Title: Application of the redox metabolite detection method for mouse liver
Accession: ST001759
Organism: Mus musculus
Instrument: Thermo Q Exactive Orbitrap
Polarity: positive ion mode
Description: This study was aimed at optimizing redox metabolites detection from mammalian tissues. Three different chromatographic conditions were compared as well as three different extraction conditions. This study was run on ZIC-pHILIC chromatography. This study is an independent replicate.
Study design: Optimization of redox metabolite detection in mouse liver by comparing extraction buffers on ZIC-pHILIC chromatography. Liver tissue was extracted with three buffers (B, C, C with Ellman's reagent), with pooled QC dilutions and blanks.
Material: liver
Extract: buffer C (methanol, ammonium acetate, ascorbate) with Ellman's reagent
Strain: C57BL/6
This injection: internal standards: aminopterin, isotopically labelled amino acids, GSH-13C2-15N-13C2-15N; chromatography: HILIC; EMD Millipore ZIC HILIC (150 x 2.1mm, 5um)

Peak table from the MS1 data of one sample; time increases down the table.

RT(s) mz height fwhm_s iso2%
7 872.768 3.4e4 24 -
7 477.325 3.4e4 12 -
7 228.268 3.0e4 9 -
10 211.169 4.9e4 8 -
13 384.310 3.6e4 26 -
13 138.091 3.1e4 71 -
13 86.096 2.9e4 11 -
14 392.168 3.1e4 6 -
14 195.088 2.7e4 17 -
16 163.079 3.9e4 26 -
16 432.238 3.9e4 6 -
16 88.112 3.5e4 44 -
17 225.196 4.0e4 20 -
17 369.351 3.6e4 12 -
19 188.130 3.4e4 12 -
19 404.235 2.6e4 29 -
20 146.081 2.8e4 24 -
22 186.185 3.9e4 83 -
22 112.076 2.9e4 24 -
23 161.165 3.0e4 14 -
23 168.123 2.6e4 14 -
25 142.086 3.5e4 12 -
26 74.060 3.1e4 80 -
26 193.159 3.0e4 14 -
28 758.220 3.1e4 17 -
28 665.465 2.7e4 11 -
31 168.946 3.3e4 87 -
33 346.310 3.1e4 66 -
34 436.399 3.5e4 12 -
34 764.674 3.2e4 38 -
34 173.154 2.8e4 29 -
34 289.273 2.8e4 23 -
36 588.446 3.5e4 29 -
36 143.107 3.1e4 18 -
37 201.087 3.9e4 33 -
37 172.141 3.1e4 11 -
37 477.325 2.8e4 18 -
37 392.167 2.7e4 15 -
39 710.628 3.2e4 18 -
39 186.149 3.0e4 30 -
40 74.104 5.1e4 26 -
40 154.086 2.6e4 45 -
42 400.305 4.2e4 81 -
42 934.873 3.8e4 96 -
42 847.755 3.7e4 33 -
42 275.258 3.6e4 8 -
42 240.142 2.8e4 17 -
43 926.814 4.3e4 89 -
43 285.200 3.8e4 89 -
43 665.465 3.8e4 62 -
43 121.040 3.3e4 69 -
43 522.281 3.2e4 69 -
43 107.967 3.2e4 68 -
43 90.055 3.0e4 11 -
43 612.181 2.9e4 15 -
45 517.389 4.1e4 36 -
45 317.149 3.3e4 51 -
45 168.123 3.2e4 65 -
45 194.175 3.2e4 21 -
45 450.369 2.9e4 27 -
46 372.066 8.3e4 105 -
46 422.337 3.5e4 53 -
46 89.107 2.9e4 14 -
46 205.137 2.8e4 36 -
48 461.272 3.0e4 59 -
49 220.182 3.4e4 56 -
51 305.171 3.5e4 95 -
51 445.332 2.8e4 17 -
52 306.300 3.3e4 93 -
52 535.265 3.1e4 17 -
52 185.117 3.0e4 36 -
52 473.377 2.9e4 15 -
57 180.159 4.0e4 57 -
57 84.044 2.8e4 57 -
58 337.296 3.7e4 75 -
58 275.258 3.1e4 18 -
60 115.075 3.8e4 39 -
60 473.343 3.0e4 39 -
60 128.143 2.7e4 21 -
60 769.709 2.7e4 12 -
61 432.238 3.2e4 47 -
61 229.086 2.7e4 32 -
63 251.047 3.5e4 80 -
63 195.088 3.4e4 56 -
63 108.044 2.9e4 8 -
63 151.012 2.8e4 39 -
63 362.369 2.7e4 12 -
63 527.435 2.6e4 14 -
64 142.086 2.9e4 60 -
66 200.165 4.0e4 66 -
66 194.175 3.4e4 23 -
66 200.201 2.7e4 12 -
67 860.767 3.2e4 45 -
67 211.169 3.1e4 23 -
67 369.351 3.0e4 65 -
67 296.243 2.8e4 12 -
67 741.678 2.6e4 9 -
69 225.196 3.6e4 71 -
70 478.388 3.4e4 48 -
70 130.154 3.1e4 36 -
70 389.397 2.8e4 42 -
70 378.261 2.7e4 21 -
72 284.206 3.5e4 17 -
72 173.154 2.8e4 9 -
72 74.104 2.7e4 14 -
72 888.799 2.7e4 23 -
73 289.273 2.9e4 48 -
73 294.263 2.9e4 9 -
73 96.044 2.6e4 11 -
75 404.236 3.3e4 39 -
75 235.180 2.8e4 42 -
76 208.118 3.4e4 39 -
76 188.129 2.9e4 66 -
76 109.101 2.9e4 9 -
76 111.055 2.7e4 20 -
78 357.282 3.8e4 32 -
78 155.118 3.4e4 27 -
78 847.756 3.3e4 18 -
78 710.628 3.2e4 56 -
78 612.181 2.7e4 12 -
79 75.103 4.2e4 27 -
79 233.174 3.8e4 89 -
79 417.040 3.5e4 65 -
79 738.659 3.3e4 33 -
79 74.102 2.9e4 33 -
79 360.311 2.8e4 20 -
81 358.980 2.8e4 24 -
81 278.269 2.6e4 14 -
82 74.093 1.1e5 9 -
84 158.190 3.5e4 77 -
84 450.369 2.6e4 26 -
85 240.142 3.0e4 48 -
87 811.756 4.3e4 75 -
87 149.060 3.6e4 54 -
87 173.154 3.1e4 20 -
87 179.997 2.8e4 23 -
87 333.300 2.6e4 18 -
88 194.175 3.3e4 14 -
88 299.054 2.8e4 11 -
88 139.075 2.6e4 12 -
90 241.154 3.7e4 62 -
90 74.103 2.8e4 12 -
91 201.087 4.3e4 51 -
91 449.293 4.1e4 93 -
91 159.157 3.4e4 90 -
91 186.149 3.2e4 39 -
91 183.102 2.9e4 56 -
91 200.201 2.8e4 14 -
93 364.136 4.9e4 30 -
93 238.200 4.5e4 83 -
93 287.221 2.9e4 18 -
93 818.722 2.9e4 21 -
94 847.756 3.0e4 12 -
94 432.387 2.7e4 38 -
96 892.829 3.6e4 42 -
96 304.205 3.1e4 15 -
96 125.096 2.9e4 26 -
97 437.345 9.0e4 71 -
97 308.279 4.5e4 86 -
97 356.222 3.0e4 17 -
97 164.067 2.8e4 18 -
97 296.243 2.8e4 12 -
97 211.200 2.7e4 24 -
99 74.099 1.2e5 14 -
103 866.587 2.6e5 5 -
105 84.283 3.7e5 24 -
105 864.573 2.3e5 5 -
105 625.518 1.8e5 7 -
105 860.538 1.8e5 6 -
105 902.575 1.5e5 6 -
105 601.520 1.3e5 5 -
105 834.526 1.2e5 6 -
105 311.258 1.2e5 6 -
105 862.557 1.2e5 7 -
105 858.526 9.4e4 6 -
105 749.532 9.2e4 6 -
105 638.571 8.0e4 6 -
106 576.465 3.5e5 10 -
106 658.539 2.2e5 7 -
106 634.540 2.0e5 10 -
106 608.524 1.8e5 9 -
106 859.531 1.5e5 6 -
106 835.533 1.3e5 6 -
106 852.553 1.1e5 10 -
106 363.289 5.4e4 6 -
108 610.539 2.0e5 9 -
108 604.496 1.5e5 4 -
108 84.945 1.5e5 16 -
108 84.946 1.5e5 15 -
108 636.555 1.3e5 6 -
109 90.066 2.9e5 6 -
109 684.200 2.8e5 13 61
109 822.561 2.7e5 10 -
109 92.507 2.5e5 12 -
109 858.597 2.0e5 10 -
109 860.611 1.7e5 15 -
109 788.519 1.5e5 13 -
109 92.283 1.2e5 12 -
109 92.620 1.1e5 15 -
109 85.056 7.4e4 7 -
